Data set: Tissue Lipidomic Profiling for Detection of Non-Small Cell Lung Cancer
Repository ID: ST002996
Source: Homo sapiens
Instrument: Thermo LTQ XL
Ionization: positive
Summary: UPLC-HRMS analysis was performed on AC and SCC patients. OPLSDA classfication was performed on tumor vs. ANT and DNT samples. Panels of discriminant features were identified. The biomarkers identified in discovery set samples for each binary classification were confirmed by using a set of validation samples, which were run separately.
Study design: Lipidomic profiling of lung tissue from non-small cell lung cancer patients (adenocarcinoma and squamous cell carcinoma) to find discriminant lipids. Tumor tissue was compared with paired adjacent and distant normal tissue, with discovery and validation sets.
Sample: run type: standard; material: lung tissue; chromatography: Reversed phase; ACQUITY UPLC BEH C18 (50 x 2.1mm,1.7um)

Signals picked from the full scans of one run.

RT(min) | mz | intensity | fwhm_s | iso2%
13.29 | 350.2665 | 5.5e5 | 375 | -
13.31 | 530.5274 | 1.1e6 | 8 | -
13.31 | 408.3082 | 5.8e5 | 25 | -
13.31 | 770.6134 | 5.3e5 | 13 | -
13.33 | 443.3941 | 1.0e6 | 116 | -
13.33 | 505.4212 | 9.3e5 | 23 | -
13.33 | 789.6690 | 8.8e5 | 14 | -
13.33 | 796.6302 | 5.4e5 | 15 | 29
13.33 | 1027.5509 | 5.2e5 | 19 | -
13.35 | 422.3030 | 7.1e6 | 29 | -
13.35 | 434.3240 | 6.6e5 | 27 | -
13.37 | 103.1122 | 5.6e6 | 145 | -
13.37 | 415.3893 | 1.0e6 | 30 | -
13.37 | 444.4237 | 9.1e5 | 19 | -
13.37 | 428.3846 | 9.0e5 | 22 | -
13.37 | 593.5977 | 7.6e5 | 12 | -
13.37 | 1068.7753 | 6.8e5 | 17 | -
13.37 | 366.3729 | 6.6e5 | 17 | -
13.39 | 434.3604 | 8.8e5 | 22 | -
13.41 | 771.6135 | 4.3e5 | 19 | -
13.43 | 391.2842 | 1.6e6 | 22 | -
13.43 | 874.2660 | 1.3e6 | 5 | -
13.43 | 413.2662 | 1.3e6 | 17 | -
13.43 | 749.5465 | 1.0e6 | 44 | -
13.43 | 186.0437 | 9.7e5 | 139 | -
13.43 | 412.3784 | 4.8e5 | 19 | -
13.43 | 745.5952 | 4.4e5 | 13 | -
13.45 | 832.2403 | 6.7e7 | 6 | 64
13.45 | 205.0683 | 9.7e6 | 119 | -
13.45 | 873.2662 | 1.3e6 | 5 | -
13.45 | 694.4954 | 1.0e6 | 44 | -
13.48 | 493.3495 | 4.5e5 | 21 | -
13.48 | 1028.5545 | 4.1e5 | 19 | -
13.50 | 688.6216 | 4.6e5 | 12 | -
13.52 | 122.0814 | 1.0e7 | 20 | -
13.52 | 767.6547 | 4.5e5 | 51 | -
13.54 | 737.5449 | 4.7e5 | 25 | -
13.56 | 494.5658 | 6.7e5 | 35 | -
13.56 | 488.3948 | 6.3e5 | 21 | -
13.56 | 744.5613 | 5.6e5 | 16 | -
13.56 | 687.5137 | 4.2e5 | 6 | -
13.58 | 619.5276 | 1.1e8 | 6 | 10
13.58 | 663.4534 | 2.9e7 | 28 | 12
13.58 | 635.5008 | 1.3e7 | 7 | 13
13.58 | 579.5344 | 1.1e7 | 5 | -
13.58 | 680.4798 | 8.8e6 | 16 | 12
13.58 | 614.5716 | 7.3e6 | 5 | 7
13.58 | 313.2735 | 1.3e6 | 5 | -
13.58 | 341.3048 | 1.3e6 | 5 | -
13.58 | 764.5739 | 8.8e5 | 22 | -
13.58 | 753.6425 | 7.4e5 | 51 | -
13.58 | 651.5669 | 6.8e5 | 25 | -
13.58 | 443.4037 | 5.9e5 | 7 | -
13.58 | 723.5080 | 5.5e5 | 27 | -
13.58 | 327.0778 | 4.3e5 | 13 | -
13.58 | 677.5823 | 4.0e5 | 31 | -
13.60 | 712.6078 | 7.8e5 | 47 | -
13.60 | 695.6290 | 4.3e5 | 31 | -
13.62 | 122.0814 | 1.0e7 | 8 | -
13.62 | 722.5279 | 1.6e6 | 38 | -
13.62 | 902.8270 | 8.5e5 | 5 | -
13.62 | 996.3085 | 5.3e5 | 6 | 68
13.64 | 708.5121 | 1.7e6 | 41 | -
13.64 | 750.5554 | 4.7e5 | 44 | -
13.64 | 267.0387 | 4.7e5 | 159 | -
13.64 | 693.6134 | 4.2e5 | 34 | -
13.66 | 522.5612 | 9.0e5 | 7 | -
13.66 | 780.6333 | 5.6e5 | 35 | -
13.68 | 522.5973 | 1.0e6 | 42 | -
13.70 | 686.4386 | 3.3e6 | 25 | -
13.70 | 721.5064 | 3.3e6 | 24 | -
13.70 | 719.6294 | 9.7e5 | 32 | -
13.70 | 761.6109 | 6.1e5 | 46 | 25
13.70 | 1068.7749 | 5.9e5 | 21 | -
13.70 | 731.6270 | 5.5e5 | 17 | -
13.70 | 786.5351 | 5.3e5 | 23 | -
13.70 | 734.6483 | 5.0e5 | 39 | -
13.72 | 721.5950 | 3.2e6 | 7 | 11
13.72 | 722.6483 | 6.9e5 | 42 | -
13.72 | 546.4877 | 4.9e5 | 29 | -
13.74 | 736.6081 | 1.5e6 | 36 | -
13.74 | 709.6446 | 1.0e6 | 36 | -
13.74 | 707.4907 | 4.5e5 | 23 | -
13.74 | 716.6393 | 4.2e5 | 8 | -
13.74 | 745.6422 | 3.9e5 | 24 | -
13.76 | 772.2735 | 1.3e7 | 6 | 56
13.76 | 181.1014 | 4.6e5 | 116 | -
13.76 | 543.5253 | 4.4e5 | 5 | -
13.78 | 723.6597 | 7.2e5 | 42 | -
13.82 | 737.6117 | 7.0e5 | 36 | -
13.82 | 692.6544 | 5.7e5 | 11 | -
13.82 | 665.5823 | 4.5e5 | 37 | -
13.84 | 733.6453 | 1.1e6 | 33 | -
13.84 | 732.6499 | 6.6e5 | 9 | -
13.84 | 1028.5544 | 5.4e5 | 21 | -
13.84 | 695.4987 | 5.2e5 | 40 | -
13.84 | 610.1839 | 4.9e5 | 42 | -
13.86 | 122.0814 | 1.0e7 | 13 | -
13.86 | 739.6272 | 2.5e6 | 45 | -
13.86 | 701.4091 | 1.9e6 | 25 | 17
13.86 | 721.6446 | 1.4e6 | 41 | -
13.86 | 748.5425 | 1.4e6 | 40 | -
13.86 | 723.5318 | 8.5e5 | 44 | -
13.86 | 633.5413 | 6.4e5 | 5 | -
13.86 | 713.6109 | 4.4e5 | 34 | -
13.88 | 482.9538 | 5.3e6 | 6 | -
13.88 | 765.6428 | 4.4e6 | 42 | -
13.88 | 786.6217 | 2.1e6 | 27 | 18
13.88 | 760.6064 | 1.4e6 | 46 | -
13.88 | 206.0715 | 1.0e6 | 28 | -
13.88 | 736.5423 | 9.7e5 | 39 | -
13.88 | 722.5054 | 9.5e5 | 22 | -
13.88 | 726.4619 | 4.3e5 | 35 | -
13.90 | 906.2591 | 4.4e7 | 5 | 78
13.90 | 947.2852 | 1.7e6 | 5 | 85
13.90 | 100.6943 | 1.6e6 | 5 | -
13.90 | 1027.5511 | 8.1e5 | 20 | -
13.90 | 100.6923 | 4.4e5 | 5 | -
13.90 | 684.6500 | 4.3e5 | 14 | -
13.92 | 685.4352 | 7.1e6 | 25 | -
13.92 | 738.6237 | 5.5e6 | 45 | -
13.92 | 784.5270 | 3.1e6 | 26 | -
13.92 | 687.4419 | 1.0e6 | 25 | -
13.94 | 764.6394 | 8.4e6 | 44 | -
13.94 | 121.1246 | 6.5e5 | 48 | -
13.94 | 805.5792 | 4.7e5 | 28 | -
13.94 | 1069.7785 | 4.4e5 | 22 | -
13.96 | 536.5766 | 2.7e7 | 6 | 7
13.96 | 558.5585 | 2.4e6 | 6 | -
13.96 | 594.6294 | 1.9e6 | 5 | -
13.96 | 684.2025 | 6.9e5 | 49 | 50
13.96 | 574.5328 | 6.1e5 | 5 | -
13.96 | 861.8007 | 5.2e5 | 6 | -
13.96 | 537.5360 | 5.0e5 | 38 | -
13.98 | 778.6550 | 2.2e6 | 51 | -
13.98 | 735.6600 | 7.2e5 | 49 | -
13.98 | 545.5404 | 5.9e5 | 5 | -
14.00 | 205.0683 | 1.5e7 | 28 | -
14.00 | 443.3944 | 6.7e5 | 28 | -
14.00 | 800.6321 | 5.9e5 | 46 | -
14.01 | 752.6392 | 1.5e6 | 53 | -
14.01 | 699.2553 | 5.7e5 | 60 | -
14.04 | 779.6584 | 1.3e6 | 49 | -
14.04 | 716.6529 | 8.4e5 | 9 | -
14.04 | 676.6598 | 4.9e5 | 12 | -
14.04 | 690.6367 | 4.5e5 | 11 | -
14.04 | 668.6546 | 4.3e5 | 11 | -
14.05 | 122.0814 | 1.1e7 | 11 | -
14.05 | 621.5621 | 6.6e5 | 41 | -
14.05 | 658.6105 | 4.5e5 | 8 | -
14.05 | 688.6222 | 4.0e5 | 15 | -
14.05 | 746.6638 | 3.9e5 | 8 | -
14.11 | 647.5588 | 7.9e7 | 6 | 11
14.11 | 663.5321 | 1.2e7 | 7 | 14
14.11 | 607.5658 | 7.0e6 | 6 | 9
14.11 | 642.6029 | 5.9e6 | 5 | 7
14.11 | 792.6707 | 1.5e6 | 60 | 19
14.11 | 341.3050 | 1.4e6 | 5 | -
14.11 | 598.5768 | 9.3e5 | 49 | -
14.11 | 659.4064 | 9.2e5 | 18 | -
14.11 | 628.3741 | 8.1e5 | 55 | -
14.11 | 565.5669 | 7.1e5 | 47 | -
14.17 | 846.2921 | 1.4e7 | 6 | 61
14.17 | 591.4958 | 2.6e6 | 44 | -
14.17 | 620.5586 | 1.5e6 | 53 | -
14.17 | 758.2210 | 5.5e5 | 55 | -
14.17 | 817.6100 | 4.4e5 | 7 | -
14.21 | 607.4699 | 4.8e5 | 13 | -
14.25 | 980.2775 | 3.1e7 | 6 | 85
14.25 | 861.8009 | 1.5e6 | 9 | -
14.25 | 1021.3038 | 1.3e6 | 6 | 86
14.25 | 108.9185 | 1.1e6 | 5 | -
14.25 | 109.0297 | 9.0e5 | 5 | -
14.27 | 732.6162 | 3.9e5 | 8 | -
14.29 | 721.5765 | 6.0e6 | 9 | 12
14.29 | 699.5951 | 4.5e6 | 9 | 13
14.29 | 672.6262 | 8.2e5 | 8 | -
14.29 | 760.6789 | 6.8e5 | 7 | -
14.29 | 737.5463 | 6.7e5 | 12 | -
14.29 | 820.6691 | 6.3e5 | 8 | -
14.29 | 737.5739 | 4.9e5 | 7 | -
14.29 | 650.6441 | 4.8e5 | 8 | -
14.29 | 720.6857 | 4.3e5 | 7 | -
14.29 | 223.1484 | 4.2e5 | 179 | -
14.31 | 118.0865 | 2.2e6 | 362 | -
14.35 | 734.6641 | 4.7e5 | 6 | -
14.35 | 702.6364 | 4.0e5 | 9 | -
14.41 | 861.8013 | 3.1e6 | 6 | 22
14.41 | 883.7828 | 5.9e5 | 5 | -
14.43 | 674.6421 | 4.7e5 | 8 | -
14.45 | 652.6600 | 4.7e5 | 8 | -
14.49 | 744.6836 | 7.3e5 | 7 | -
14.49 | 718.6674 | 7.1e5 | 8 | -
14.49 | 704.6912 | 5.1e5 | 7 | -
14.50 | 696.6859 | 4.9e5 | 8 | -
14.50 | 686.6416 | 4.7e5 | 7 | -
14.52 | 920.3108 | 1.0e7 | 5 | 79
14.52 | 716.6525 | 7.0e5 | 11 | -
14.52 | 121.1267 | 4.7e5 | 13 | -
14.54 | 675.5893 | 1.1e6 | 6 | -
14.56 | 1054.2968 | 2.1e7 | 5 | 92
14.56 | 1096.3236 | 9.1e5 | 5 | -
14.56 | 117.1428 | 7.7e5 | 3 | -
14.56 | 1095.3236 | 7.6e5 | 5 | -
14.60 | 121.1250 | 4.9e5 | 12 | -
14.60 | 443.4051 | 4.2e5 | 10 | -
14.70 | 769.6314 | 5.1e5 | 12 | -
14.70 | 764.6764 | 4.4e5 | 12 | -
14.70 | 710.7014 | 4.2e5 | 6 | -
14.72 | 700.6572 | 6.8e5 | 8 | -
14.72 | 678.6755 | 4.2e5 | 7 | -
14.76 | 895.7364 | 4.5e5 | 19 | -
14.82 | 994.3293 | 6.8e6 | 5 | 87
14.82 | 885.6717 | 1.8e6 | 7 | 20
14.82 | 757.6307 | 4.8e5 | 19 | -
14.82 | 752.6757 | 3.9e5 | 16 | -
14.84 | 1128.3153 | 1.2e7 | 6 | 107
14.84 | 880.7173 | 1.6e6 | 7 | 21
14.84 | 863.6900 | 5.8e5 | 6 | 40
14.84 | 1170.3430 | 5.1e5 | 3 | -
14.84 | 894.7549 | 4.3e5 | 12 | -
14.85 | 899.7084 | 5.5e5 | 8 | -
14.85 | 680.6915 | 5.0e5 | 7 | -
14.87 | 702.6726 | 5.4e5 | 7 | -
14.87 | 772.7147 | 5.0e5 | 8 | -
14.89 | 746.6987 | 7.1e5 | 9 | -
14.89 | 724.7168 | 6.9e5 | 8 | -
14.89 | 778.6920 | 6.4e5 | 12 | -
14.89 | 783.6466 | 5.9e5 | 16 | -
14.95 | 694.6130 | 6.4e5 | 7 | -
14.97 | 740.6757 | 5.8e5 | 9 | -
14.99 | 745.6313 | 5.9e5 | 14 | -
15.03 | 771.6470 | 1.3e6 | 12 | -
15.03 | 766.6913 | 1.2e6 | 10 | -
15.03 | 787.6217 | 4.6e5 | 20 | -
15.07 | 1068.3484 | 3.9e6 | 6 | 97
15.07 | 797.6627 | 1.7e6 | 13 | -
15.09 | 792.7069 | 1.5e6 | 15 | -
15.09 | 813.6363 | 5.9e5 | 10 | -
15.09 | 738.7333 | 3.9e5 | 8 | -
15.11 | 901.7249 | 2.3e6 | 9 | -
15.11 | 759.6470 | 7.7e5 | 17 | -
15.13 | 896.7700 | 2.1e6 | 8 | -
15.13 | 917.6982 | 8.4e5 | 9 | -
15.13 | 818.7227 | 7.8e5 | 17 | -
15.13 | 728.6888 | 5.1e5 | 8 | -
15.15 | 705.5823 | 2.3e6 | 7 | 10
15.15 | 700.6271 | 1.5e6 | 7 | -
15.15 | 823.6779 | 1.0e6 | 13 | -
15.15 | 875.7085 | 6.6e5 | 14 | -
15.15 | 754.6923 | 5.7e5 | 16 | -
15.18 | 780.7071 | 1.3e6 | 15 | -
15.20 | 785.6627 | 1.6e6 | 14 | -
15.20 | 801.6365 | 5.7e5 | 14 | -
15.20 | 831.7906 | 4.6e5 | 9 | -
15.24 | 708.7223 | 5.7e5 | 6 | -
15.24 | 730.7041 | 4.0e5 | 9 | -
15.26 | 118.0865 | 2.7e6 | 46 | -
15.26 | 806.7230 | 1.7e6 | 13 | -
15.26 | 811.6780 | 1.7e6 | 13 | -
15.26 | 837.6940 | 6.9e5 | 14 | -
15.26 | 827.6528 | 5.9e5 | 14 | -
15.26 | 752.7487 | 4.9e5 | 7 | -
15.26 | 774.7299 | 4.5e5 | 6 | -
15.30 | 1142.3674 | 2.3e6 | 6 | 109
15.32 | 832.7382 | 5.8e5 | 16 | -
15.34 | 773.6626 | 1.8e6 | 11 | 13
15.34 | 768.7074 | 1.5e6 | 13 | -
15.34 | 789.6357 | 5.0e5 | 13 | -
15.38 | 799.6782 | 3.2e6 | 12 | -
15.38 | 794.7227 | 3.1e6 | 13 | -
15.38 | 815.6521 | 1.1e6 | 12 | -
15.38 | 121.1253 | 5.6e5 | 19 | -
15.40 | 903.7402 | 3.5e6 | 9 | 19
15.40 | 898.7854 | 3.3e6 | 9 | 22
15.40 | 877.7246 | 2.8e6 | 11 | -
15.40 | 919.7143 | 1.2e6 | 11 | 30
15.42 | 820.7385 | 3.2e6 | 12 | -
15.42 | 872.7697 | 2.6e6 | 9 | -
15.42 | 893.6986 | 1.0e6 | 11 | 30
15.44 | 825.6937 | 3.3e6 | 14 | -
15.44 | 846.7539 | 1.5e6 | 15 | -
15.44 | 851.7090 | 1.5e6 | 16 | -
15.44 | 841.6678 | 9.5e5 | 14 | -
15.44 | 867.6832 | 5.6e5 | 13 | -
15.46 | 756.7202 | 4.3e5 | 7 | -
15.50 | 787.6782 | 1.9e6 | 13 | -
15.50 | 782.7230 | 1.7e6 | 13 | 15
15.50 | 803.6522 | 6.2e5 | 12 | -
15.54 | 813.6938 | 2.9e6 | 14 | -
15.54 | 808.7385 | 2.8e6 | 14 | -
15.54 | 829.6678 | 1.0e6 | 11 | -
15.55 | 834.7541 | 2.1e6 | 13 | -
15.55 | 839.7094 | 2.0e6 | 13 | -
15.55 | 855.6834 | 6.6e5 | 11 | 25
15.57 | 860.7690 | 6.9e5 | 14 | -
15.57 | 865.7251 | 6.3e5 | 14 | -
15.67 | 796.7385 | 5.4e6 | 9 | 17
15.67 | 801.6938 | 5.4e6 | 9 | 14
15.67 | 817.6678 | 1.8e6 | 8 | 16
15.67 | 952.8163 | 4.9e5 | 12 | -
15.69 | 874.7852 | 5.6e6 | 9 | 23
15.69 | 879.7406 | 5.2e6 | 9 | 23
15.69 | 900.8009 | 4.1e6 | 9 | 24
15.69 | 905.7560 | 3.9e6 | 9 | 21
15.69 | 895.7144 | 1.6e6 | 11 | 31
15.69 | 921.7299 | 1.5e6 | 9 | 25
15.69 | 843.6832 | 1.4e6 | 12 | -
15.69 | 978.8318 | 7.0e5 | 8 | -
15.69 | 926.7996 | 4.9e5 | 11 | -
15.69 | 1004.8485 | 3.9e5 | 12 | -
15.71 | 848.7696 | 5.1e6 | 11 | -
15.71 | 822.7540 | 5.1e6 | 11 | -
15.71 | 853.7249 | 4.5e6 | 12 | -
15.71 | 827.7094 | 4.1e6 | 11 | -
15.71 | 869.6988 | 1.6e6 | 11 | -
15.75 | 121.1259 | 6.5e5 | 14 | -
15.81 | 815.7094 | 2.8e6 | 10 | 14
15.81 | 857.6989 | 9.0e5 | 12 | 20
15.81 | 831.6832 | 8.1e5 | 10 | 27
15.81 | 883.7151 | 4.4e5 | 12 | -
15.83 | 810.7540 | 2.9e6 | 12 | 21
15.83 | 836.7696 | 2.6e6 | 12 | -
15.83 | 841.7247 | 2.3e6 | 12 | -
15.83 | 365.1249 | 4.3e5 | 70 | -
15.85 | 867.7404 | 1.3e6 | 10 | -
15.85 | 893.7562 | 4.4e5 | 8 | -
15.87 | 862.7851 | 1.4e6 | 12 | -
15.87 | 888.8008 | 3.9e5 | 14 | -
15.94 | 907.7716 | 3.9e6 | 8 | 19
15.96 | 876.8007 | 1.1e7 | 8 | 22
15.96 | 902.8162 | 7.4e6 | 8 | 25
15.96 | 881.7560 | 5.7e6 | 8 | 23
15.96 | 855.7404 | 5.1e6 | 9 | -
15.96 | 897.7300 | 2.4e6 | 8 | 27
15.96 | 871.7143 | 1.9e6 | 9 | -
15.96 | 923.7455 | 1.6e6 | 8 | 27
15.96 | 1011.8030 | 7.9e5 | 13 | -
15.96 | 954.8306 | 6.9e5 | 8 | -
15.96 | 577.5184 | 5.9e5 | 7 | -
15.96 | 1006.8644 | 5.5e5 | 8 | -
15.98 | 824.7702 | 9.8e7 | 7 | 17
15.98 | 829.7252 | 4.4e7 | 9 | 18
15.98 | 845.6988 | 1.7e7 | 9 | 20
15.98 | 850.7849 | 9.5e6 | 7 | -
15.98 | 551.5033 | 6.0e6 | 7 | 8
15.98 | 928.8164 | 5.9e6 | 8 | 22
15.98 | 866.8179 | 3.4e6 | 7 | 21
15.98 | 104.0710 | 1.1e6 | 153 | -
15.98 | 892.8323 | 9.6e5 | 7 | -
15.98 | 121.1247 | 9.1e5 | 7 | -
15.98 | 980.8471 | 8.6e5 | 8 | 33
15.98 | 764.5738 | 6.1e5 | 24 | -
15.98 | 918.8482 | 4.0e5 | 9 | -
16.00 | 865.7995 | 1.2e6 | 13 | -
16.00 | 1171.8409 | 8.0e5 | 7 | 29
16.00 | 854.8069 | 4.2e5 | 6 | -
16.10 | 118.0865 | 2.5e6 | 24 | -
16.10 | 838.7849 | 2.1e6 | 14 | 19
16.10 | 864.8006 | 1.3e6 | 13 | -
16.10 | 869.7561 | 9.7e5 | 10 | -
16.10 | 890.8163 | 6.8e5 | 9 | -
16.12 | 843.7403 | 1.6e6 | 9 | 25
16.12 | 859.7148 | 5.3e5 | 9 | -
16.12 | 895.7720 | 4.6e5 | 9 | -
16.23 | 909.7878 | 1.3e6 | 8 | 28
16.25 | 904.8321 | 2.9e6 | 7 | 22
16.25 | 883.7718 | 2.1e6 | 8 | -
16.25 | 121.1249 | 8.9e5 | 8 | -
16.25 | 899.7461 | 8.1e5 | 7 | -
16.25 | 1039.8354 | 7.4e5 | 8 | -
16.25 | 930.8478 | 6.1e5 | 6 | -
16.25 | 925.7622 | 3.9e5 | 8 | -
16.27 | 852.8018 | 9.6e7 | 7 | 19
16.27 | 857.7567 | 4.4e7 | 7 | 18
16.27 | 873.7303 | 1.6e7 | 7 | 21
16.27 | 956.8481 | 6.7e6 | 7 | 23
16.27 | 579.5348 | 4.8e6 | 6 | 7
16.27 | 878.8165 | 4.7e6 | 7 | -
16.27 | 894.8495 | 3.2e6 | 7 | 24
16.27 | 551.5035 | 1.9e6 | 7 | -
16.27 | 866.8166 | 1.4e6 | 14 | 18
16.27 | 893.8290 | 1.4e6 | 6 | -
16.27 | 920.8627 | 6.9e5 | 6 | -
16.27 | 1199.8734 | 6.0e5 | 7 | -
16.29 | 121.1270 | 4.8e5 | 26 | -
16.29 | 443.4049 | 4.6e5 | 8 | -
16.37 | 897.7871 | 4.3e5 | 9 | -
16.39 | 102.1282 | 3.5e6 | 802 | -
16.39 | 871.7723 | 6.6e5 | 8 | -
16.39 | 892.8322 | 5.1e5 | 12 | -
16.47 | 119.1069 | 2.0e6 | 148 | -
16.52 | 880.8324 | 4.8e7 | 6 | 20
16.52 | 885.7875 | 2.6e7 | 6 | 19
16.52 | 901.7612 | 8.9e6 | 6 | 22
16.52 | 579.5343 | 2.0e6 | 6 | -
16.52 | 906.8472 | 1.8e6 | 7 | -
16.52 | 922.8800 | 1.7e6 | 6 | -
16.52 | 607.5656 | 1.1e6 | 6 | -
16.52 | 911.8029 | 9.0e5 | 7 | -
